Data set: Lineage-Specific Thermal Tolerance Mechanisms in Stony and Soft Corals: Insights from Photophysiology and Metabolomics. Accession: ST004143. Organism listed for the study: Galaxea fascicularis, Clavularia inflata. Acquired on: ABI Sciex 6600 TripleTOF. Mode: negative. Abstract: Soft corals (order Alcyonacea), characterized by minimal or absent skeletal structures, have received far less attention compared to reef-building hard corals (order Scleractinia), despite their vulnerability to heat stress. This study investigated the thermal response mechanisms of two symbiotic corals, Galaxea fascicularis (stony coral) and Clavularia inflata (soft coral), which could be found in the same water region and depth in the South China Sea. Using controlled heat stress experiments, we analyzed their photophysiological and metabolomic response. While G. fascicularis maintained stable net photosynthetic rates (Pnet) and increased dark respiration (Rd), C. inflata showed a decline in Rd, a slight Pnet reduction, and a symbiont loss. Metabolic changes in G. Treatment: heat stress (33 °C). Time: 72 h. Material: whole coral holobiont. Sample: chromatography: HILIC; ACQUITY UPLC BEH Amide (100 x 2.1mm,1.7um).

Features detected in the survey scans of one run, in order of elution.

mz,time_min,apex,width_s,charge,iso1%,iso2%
857.519,3.13,7.9e5,6,1,62,-
97.004,3.13,7.0e5,15,-,-,-
137.010,3.13,6.8e5,4,-,-,-
157.087,3.13,6.5e5,3,-,-,-
859.533,3.13,6.4e5,5,-,-,-
210.078,3.13,5.6e5,21,-,-,-
528.310,3.14,3.6e6,4,1,35,-
273.939,3.14,1.2e6,3,-,-,-
139.897,3.14,1.2e6,17,-,-,-
861.550,3.14,9.2e5,7,1,49,-
256.767,3.14,9.2e5,3,-,-,-
194.906,3.14,7.3e5,3,-,-,-
141.895,3.14,5.9e5,19,-,-,-
114.921,3.14,5.7e5,12,-,-,-
142.026,3.14,5.4e5,35,-,-,-
508.341,3.15,1.1e7,4,1,29,-
558.335,3.15,4.1e6,4,1,37,43
127.015,3.15,1.8e6,38,-,-,-
231.018,3.15,1.2e6,3,-,-,-
112.923,3.15,1.1e6,24,-,-,-
602.347,3.15,1.1e6,2,-,-,-
153.869,3.15,8.8e5,12,-,-,-
152.047,3.15,8.6e5,27,-,-,-
243.992,3.15,8.1e5,41,-,-,-
161.842,3.15,7.6e5,9,-,-,-
163.840,3.15,7.5e5,5,-,-,-
175.051,3.15,5.0e5,55,-,-,-
582.378,3.16,5.2e6,3,1,29,-
103.015,3.16,5.1e6,35,-,-,-
283.264,3.16,4.5e6,28,1,19,-
98.025,3.16,4.3e6,73,-,-,-
303.233,3.16,3.6e6,4,1,16,-
205.000,3.16,3.5e6,84,-,-,-
192.959,3.16,2.9e6,14,-,-,-
156.912,3.16,2.9e6,7,-,-,-
436.283,3.16,2.8e6,3,-,-,-
115.051,3.16,2.7e6,248,-,-,-
176.981,3.16,2.7e6,14,-,-,-
178.927,3.16,2.6e6,5,-,-,-
113.036,3.16,2.3e6,68,-,-,-
154.934,3.16,2.2e6,7,-,-,-
152.937,3.16,2.2e6,8,-,-,-
168.914,3.16,1.9e6,9,-,-,-
205.946,3.16,1.7e6,5,-,-,-
565.362,3.16,1.5e6,3,-,-,-
261.134,3.16,1.5e6,5,-,-,-
97.041,3.16,1.5e6,182,-,-,-
178.978,3.16,1.5e6,14,-,-,-
170.911,3.16,1.4e6,7,-,-,-
137.036,3.16,1.4e6,181,-,-,-
301.217,3.16,1.2e6,4,-,-,-
556.319,3.16,1.1e6,8,-,-,-
281.249,3.16,1.0e6,5,-,-,-
126.031,3.16,9.5e5,197,-,-,-
124.999,3.16,9.4e5,87,-,-,-
159.845,3.16,9.2e5,5,-,-,-
275.202,3.16,9.2e5,11,-,-,-
123.902,3.16,8.7e5,23,-,-,-
112.040,3.16,7.9e5,178,-,-,-
159.068,3.16,7.1e5,67,-,-,-
159.966,3.16,7.0e5,14,-,-,-
208.000,3.16,6.6e5,64,-,-,-
212.002,3.16,5.9e5,9,-,-,-
212.057,3.16,5.4e5,28,-,-,-
140.047,3.16,5.4e5,60,-,-,-
197.058,3.16,5.4e5,179,-,-,-
156.931,3.16,5.3e5,11,-,-,-
165.837,3.16,5.1e5,13,-,-,-
136.892,3.17,6.3e6,13,-,-,-
506.326,3.17,4.5e6,5,1,29,-
182.930,3.17,4.4e6,5,1,13,47
135.895,3.17,2.6e6,13,-,-,-
580.362,3.17,2.3e6,3,-,-,-
100.004,3.17,2.1e6,185,-,-,-
180.924,3.17,2.0e6,4,-,-,-
132.900,3.17,1.3e6,11,-,-,-
86.001,3.17,9.8e5,103,-,-,-
240.028,3.17,9.3e5,22,-,-,-
169.052,3.17,8.4e5,92,-,-,-
155.036,3.17,7.1e5,68,-,-,-
563.346,3.17,6.9e5,3,-,-,-
526.294,3.17,6.4e5,4,-,-,-
170.833,3.17,6.0e5,5,-,-,-
258.008,3.17,5.6e5,19,-,-,-
135.020,3.18,7.5e6,86,1,8,-
93.009,3.18,7.3e6,13,-,-,-
655.519,3.18,3.7e6,4,1,39,-
122.000,3.18,1.8e6,105,-,-,-
554.303,3.18,1.3e6,9,-,-,-
194.956,3.18,1.1e6,13,-,-,-
169.834,3.18,1.0e6,14,-,-,-
209.949,3.18,5.7e5,5,-,-,-
87.020,3.19,6.8e6,4,-,-,-
504.310,3.19,5.4e6,4,1,23,-
255.233,3.19,5.0e6,23,1,20,-
578.347,3.19,2.9e6,3,-,-,-
124.052,3.19,2.3e6,67,-,-,-
561.332,3.19,1.2e6,5,1,48,-
279.233,3.19,9.0e5,7,-,-,-
121.041,3.19,7.8e5,88,-,-,-
125.036,3.19,7.6e5,97,-,-,-
759.327,3.19,7.3e5,6,-,-,-
179.071,3.19,6.1e5,3,-,-,-
554.347,3.20,9.9e6,4,1,27,7
568.399,3.20,7.1e6,3,1,38,-
82.041,3.20,4.9e6,27,-,-,-
537.331,3.20,4.5e6,4,1,30,-
530.302,3.20,3.7e6,8,1,30,-
551.383,3.20,3.1e6,3,1,33,-
544.354,3.20,2.8e6,3,1,29,-
119.036,3.20,2.2e6,116,-,-,-
514.294,3.20,1.6e6,3,-,-,-
783.338,3.20,9.0e5,4,-,-,-
174.043,3.20,9.0e5,46,-,-,-
167.837,3.20,7.7e5,12,-,-,-
111.009,3.20,6.8e5,34,-,-,-
747.360,3.20,6.4e5,5,-,-,-
71.279,3.20,6.4e5,3,-,-,-
699.460,3.20,5.2e5,3,-,-,-
89.015,3.22,5.2e6,97,-,-,-
627.488,3.22,2.4e6,3,1,43,21
122.036,3.22,2.3e6,133,-,-,-
169.062,3.22,1.8e6,5,-,-,-
118.965,3.22,1.7e6,48,-,-,-
524.279,3.22,1.4e6,3,-,-,-
476.351,3.22,7.8e5,3,-,-,-
506.362,3.22,7.6e5,3,-,-,-
199.805,3.22,7.5e5,13,-,-,-
107.044,3.22,6.7e5,31,-,-,-
429.153,3.22,6.1e5,7,-,-,-
117.029,3.22,5.8e5,33,-,-,-
299.187,3.22,5.5e5,7,-,-,-
171.832,3.22,5.0e5,20,-,-,-
95.025,3.23,2.4e6,168,-,-,-
107.025,3.23,2.0e6,178,-,-,-
975.488,3.23,1.3e6,5,1,58,51
84.028,3.23,1.3e6,47,-,-,-
142.041,3.23,1.3e6,122,-,-,-
121.052,3.23,7.7e5,178,-,-,-
94.005,3.23,6.7e5,60,-,-,-
142.051,3.23,6.5e5,5,-,-,-
480.345,3.24,3.3e6,3,1,25,-
554.383,3.24,1.8e6,3,1,27,-
229.003,3.24,1.5e6,3,-,-,-
73.041,3.24,8.5e5,183,-,-,-
462.336,3.24,7.8e5,3,-,-,-
427.138,3.24,5.8e5,3,-,-,-
721.345,3.24,5.3e5,4,-,-,-
213.026,3.25,1.7e6,3,-,-,-
136.052,3.25,1.3e6,103,-,-,-
181.052,3.25,7.9e5,82,-,-,-
413.241,3.25,6.1e5,3,-,-,-
448.320,3.26,9.4e6,3,1,27,-
478.294,3.26,2.8e6,4,1,20,-
128.968,3.26,2.6e6,107,-,-,-
192.030,3.26,2.1e6,21,-,-,-
540.367,3.26,2.0e6,3,-,-,-
939.511,3.26,1.7e6,5,1,65,-
121.004,3.26,1.2e6,87,-,-,-
921.500,3.26,7.0e5,5,1,51,-
255.822,3.26,5.3e5,10,-,-,-
87.020,3.27,7.1e6,19,-,-,-
372.107,3.27,9.9e5,5,-,-,-
434.304,3.28,7.0e5,3,-,-,-
176.035,3.28,5.2e5,60,-,-,-
139.051,3.28,5.1e5,180,-,-,-
170.072,3.28,5.1e5,50,-,-,-
106.041,3.29,9.8e6,38,-,-,-
84.009,3.29,6.7e5,39,-,-,-
116.025,3.30,7.0e6,97,-,-,-
452.279,3.30,3.1e6,3,1,28,-
439.391,3.30,8.8e5,3,-,-,-
194.047,3.30,5.7e5,79,-,-,-
671.514,3.32,3.6e6,4,1,45,-
143.071,3.32,9.2e5,4,-,-,-
211.995,3.32,8.5e5,20,-,-,-
425.375,3.33,6.4e6,3,1,25,-
452.315,3.33,2.7e6,3,1,27,-
156.057,3.33,8.8e5,84,-,-,-
186.079,3.33,5.6e5,38,-,-,-
334.970,3.33,4.9e5,12,-,-,-
105.046,3.34,2.8e6,117,-,-,-
120.057,3.34,2.4e6,25,-,-,-
148.052,3.34,6.2e5,128,-,-,-
119.947,3.34,5.8e5,19,-,-,-
657.498,3.35,1.0e7,4,1,41,12
129.019,3.35,7.2e6,5,-,-,-
411.359,3.35,2.8e6,3,1,28,-
427.138,3.35,7.1e5,5,-,-,-
168.005,3.35,6.4e5,21,-,-,-
146.036,3.35,6.2e5,82,-,-,-
134.036,3.36,2.3e6,181,-,-,-
438.299,3.36,1.4e6,3,-,-,-
643.483,3.36,1.4e6,3,1,40,-
653.376,3.36,1.3e6,4,1,30,-
119.976,3.36,6.8e5,18,-,-,-
689.353,3.37,6.6e5,3,-,-,-
397.344,3.38,6.1e6,3,1,23,-
75.009,3.39,1.0e7,4,-,-,-
85.029,3.39,7.7e6,7,1,5,-
93.009,3.39,6.3e6,24,-,-,-
292.961,3.39,1.5e6,9,-,-,-
281.028,3.39,1.0e6,5,-,-,-
164.047,3.39,8.2e5,111,-,-,-
258.955,3.39,6.6e5,3,-,-,-
199.010,3.39,6.4e5,10,-,-,-
193.036,3.39,6.2e5,7,-,-,-
317.019,3.39,6.1e5,3,-,-,-
155.020,3.39,5.7e5,9,-,-,-
484.284,3.39,5.5e5,3,-,-,-
79.030,3.40,8.3e6,68,-,-,-
186.978,3.40,1.1e6,9,-,-,-
104.025,3.40,1.1e6,58,-,-,-
301.042,3.40,9.7e5,3,-,-,-
213.997,3.40,8.3e5,7,-,-,-
317.078,3.40,6.4e5,46,-,-,-
103.030,3.40,5.9e5,83,-,-,-
166.041,3.40,5.0e5,34,-,-,-
257.015,3.42,6.2e5,9,-,-,-
272.993,3.42,5.8e5,9,-,-,-
123.056,3.42,5.6e5,68,-,-,-
907.571,3.43,1.9e6,4,1,63,17
96.045,3.43,8.4e5,68,-,-,-
966.645,3.43,6.5e5,4,1,49,-
183.068,3.43,6.2e5,121,-,-,-
193.000,3.43,6.1e5,39,-,-,-
494.222,3.44,1.4e6,9,1,28,-
893.555,3.44,7.0e5,4,1,56,-
208.063,3.44,4.9e5,95,-,-,-
879.540,3.45,1.5e6,4,1,59,-
450.336,3.46,4.5e6,3,1,25,-
230.024,3.46,9.0e5,3,-,-,-
229.181,3.46,6.5e5,3,-,-,-
160.052,3.46,5.5e5,81,-,-,-
516.273,3.46,5.5e5,4,-,-,-
436.320,3.48,8.2e5,3,-,-,-
170.047,3.48,7.9e5,205,-,-,-
226.084,3.48,7.3e5,6,-,-,-
259.013,3.49,2.0e6,5,-,-,-
453.265,3.50,2.4e6,5,1,39,-
421.239,3.50,9.7e5,4,-,-,-
737.459,3.52,1.3e6,3,2,67,-
725.376,3.52,1.2e6,3,-,-,-
422.304,3.52,6.3e5,3,-,-,-
130.889,3.53,1.7e6,3,-,-,-
912.605,3.53,1.3e6,3,1,58,-
672.412,3.53,6.3e5,3,-,-,-
161.010,3.53,6.2e5,90,-,-,-
144.020,3.53,5.6e5,84,-,-,-
79.957,3.54,1.7e6,2,-,-,-
72.009,3.54,6.2e5,179,-,-,-
94.981,3.56,8.7e6,5,-,-,-
303.233,3.56,2.2e6,3,-,-,-
332.993,3.56,2.2e6,3,-,-,-
405.278,3.56,1.8e6,3,-,-,-
156.001,3.56,1.7e6,4,-,-,-
699.361,3.56,1.4e6,3,-,-,-
136.991,3.56,1.4e6,4,-,-,-
252.970,3.56,1.3e6,5,-,-,-
212.948,3.56,1.2e6,5,-,-,-
332.981,3.56,7.8e5,3,-,-,-
239.980,3.56,5.3e5,4,-,-,-
236.992,3.57,4.1e6,7,1,15,18
112.015,3.57,3.4e6,6,-,-,-
109.041,3.57,2.6e6,38,-,-,-
264.036,3.57,7.1e5,3,-,-,-
78.035,3.57,5.9e5,3,-,-,-
394.982,3.57,5.8e5,7,-,-,-
147.068,3.57,5.5e5,81,-,-,-
214.945,3.57,5.4e5,5,-,-,-
280.014,3.57,4.9e5,4,-,-,-
87.020,3.58,6.1e6,5,-,-,-
341.064,3.58,7.4e5,4,-,-,-
677.375,3.59,8.4e5,3,-,-,-
85.009,3.59,6.5e5,3,-,-,-
469.401,3.60,1.6e6,3,1,38,-
653.375,3.60,1.1e6,4,1,48,-
182.930,3.62,2.1e6,6,-,-,-
155.911,3.62,2.0e6,7,-,-,-
157.908,3.62,1.8e6,7,-,-,-
209.949,3.62,1.2e6,4,-,-,-
184.927,3.62,1.0e6,5,-,-,-
467.386,3.62,9.6e5,3,-,-,-
123.020,3.62,6.8e5,117,-,-,-
671.329,3.63,5.7e6,3,1,36,-
325.108,3.63,5.4e6,4,1,12,-
455.386,3.63,4.9e6,3,1,28,-
415.146,3.63,4.4e6,3,1,18,-
397.135,3.63,4.1e6,3,1,19,-
707.305,3.63,2.5e6,3,1,41,-
151.026,3.63,2.5e6,5,-,-,-
733.366,3.63,2.1e6,3,1,38,23
731.350,3.63,1.2e6,3,-,-,-
275.202,3.63,9.4e5,3,-,-,-
509.233,3.63,7.3e5,3,-,-,-
87.020,3.64,5.8e6,3,-,-,-
564.367,3.64,5.5e6,3,1,34,-
709.323,3.64,4.7e6,3,1,38,32
465.370,3.64,1.3e6,3,-,-,-
449.304,3.64,1.0e6,3,-,-,-
704.451,3.64,8.7e5,4,-,-,-
144.030,3.65,5.0e6,5,-,-,-
90.010,3.65,3.8e6,10,-,-,-
241.119,3.65,3.8e6,3,1,11,-
333.073,3.65,1.1e6,10,-,-,-
190.036,3.65,8.6e5,4,-,-,-
499.329,3.65,6.9e5,3,-,-,-
523.375,3.65,5.7e5,3,-,-,-
150.031,3.65,5.2e5,37,-,-,-
128.892,3.66,2.9e6,5,-,-,-
130.889,3.66,2.6e6,8,-,-,-
132.886,3.66,1.2e6,5,-,-,-
82.030,3.67,3.4e6,9,-,-,-
439.354,3.67,2.7e6,3,1,35,-
120.057,3.67,2.3e6,38,-,-,-
550.352,3.67,1.4e6,3,-,-,-
118.041,3.68,2.0e6,126,-,-,-
216.982,3.68,9.7e5,10,-,-,-
83.014,3.68,5.0e5,40,-,-,-
126.971,3.69,8.2e6,37,-,-,-
87.020,3.69,5.9e6,7,-,-,-
82.041,3.69,4.9e6,11,-,-,-
101.024,3.69,3.4e6,43,-,-,-
162.839,3.69,2.5e6,10,1,12,29
115.040,3.69,2.5e6,5,-,-,-
160.842,3.69,2.4e6,9,-,-,-
230.997,3.69,1.8e6,5,-,-,-
536.336,3.69,1.5e6,3,-,-,-
257.819,3.69,9.7e5,12,-,-,-
255.822,3.69,9.6e5,8,-,-,-
161.995,3.69,8.0e5,60,-,-,-
191.056,3.70,1.0e7,4,1,8,-
113.024,3.70,1.4e6,71,-,-,-
301.042,3.70,6.7e5,3,-,-,-
317.019,3.70,6.3e5,4,-,-,-
186.114,3.71,2.5e6,4,-,-,-
571.328,3.71,8.1e5,3,-,-,-
112.015,3.73,3.5e6,6,-,-,-
267.074,3.73,2.8e6,14,-,-,-
201.021,3.73,8.1e5,11,-,-,-
116.929,3.74,2.4e6,33,-,-,-
411.323,3.74,8.0e5,3,-,-,-
399.323,3.76,7.7e6,3,1,26,-
692.452,3.76,2.1e6,4,1,39,-
196.029,3.76,2.0e6,4,-,-,-
184.063,3.76,1.0e6,49,-,-,-
94.030,3.76,6.9e5,95,-,-,-
280.050,3.77,8.5e5,5,-,-,-
150.042,3.79,8.3e5,4,-,-,-
87.020,3.80,5.6e6,6,-,-,-
112.015,3.80,3.5e6,3,-,-,-
109.041,3.81,2.3e6,40,-,-,-
344.999,3.81,9.0e5,17,-,-,-
549.255,3.81,8.8e5,5,-,-,-
664.420,3.83,4.4e6,5,1,43,13
202.987,3.83,2.9e6,30,-,-,-
169.995,3.83,6.3e5,15,-,-,-
90.010,3.84,3.8e6,8,-,-,-
187.010,3.84,3.3e6,32,1,15,17
648.388,3.84,7.7e5,4,-,-,-
266.090,3.84,6.8e5,4,-,-,-
82.041,3.85,4.9e6,13,-,-,-
173.047,3.85,6.0e5,186,-,-,-
180.030,3.86,1.9e6,36,-,-,-
164.035,3.86,5.9e5,14,-,-,-
106.041,3.87,9.2e6,28,-,-,-
226.072,3.87,1.4e6,23,-,-,-
103.040,3.87,9.3e5,5,-,-,-
195.067,3.87,5.0e5,69,-,-,-
126.971,3.88,7.4e6,14,-,-,-
87.020,3.88,5.4e6,3,-,-,-
152.039,3.88,2.3e6,4,-,-,-
134.000,3.88,2.2e6,14,-,-,-
130.889,3.88,2.2e6,3,-,-,-
128.892,3.88,1.7e6,4,-,-,-
80.917,3.88,1.2e6,5,-,-,-
132.886,3.88,8.0e5,5,-,-,-
155.911,3.88,7.3e5,3,-,-,-
157.908,3.88,6.5e5,3,-,-,-
119.062,3.88,5.2e5,58,-,-,-
90.010,3.89,4.2e6,13,-,-,-
82.030,3.89,2.7e6,3,-,-,-
117.021,3.89,2.2e6,103,-,-,-
181.062,3.90,1.1e6,9,-,-,-
137.072,3.90,5.9e5,9,-,-,-
650.404,3.90,5.9e5,4,-,-,-
92.928,3.91,8.8e5,6,-,-,-
622.373,3.91,7.5e5,3,-,-,-
634.373,3.91,6.2e5,4,-,-,-
1079.783,3.91,6.2e5,3,1,61,-
636.389,3.94,1.8e6,4,1,44,-
643.290,3.94,5.7e5,3,-,-,-
225.052,3.94,5.2e5,8,-,-,-
510.320,3.95,1.9e6,5,1,22,-
423.288,3.95,6.2e5,5,-,-,-
280.050,3.97,2.5e6,5,1,12,-
599.321,3.97,1.0e6,3,-,-,-
87.020,3.98,4.9e6,6,-,-,-
594.342,3.98,2.5e6,3,1,34,-
112.015,3.99,3.0e6,8,-,-,-
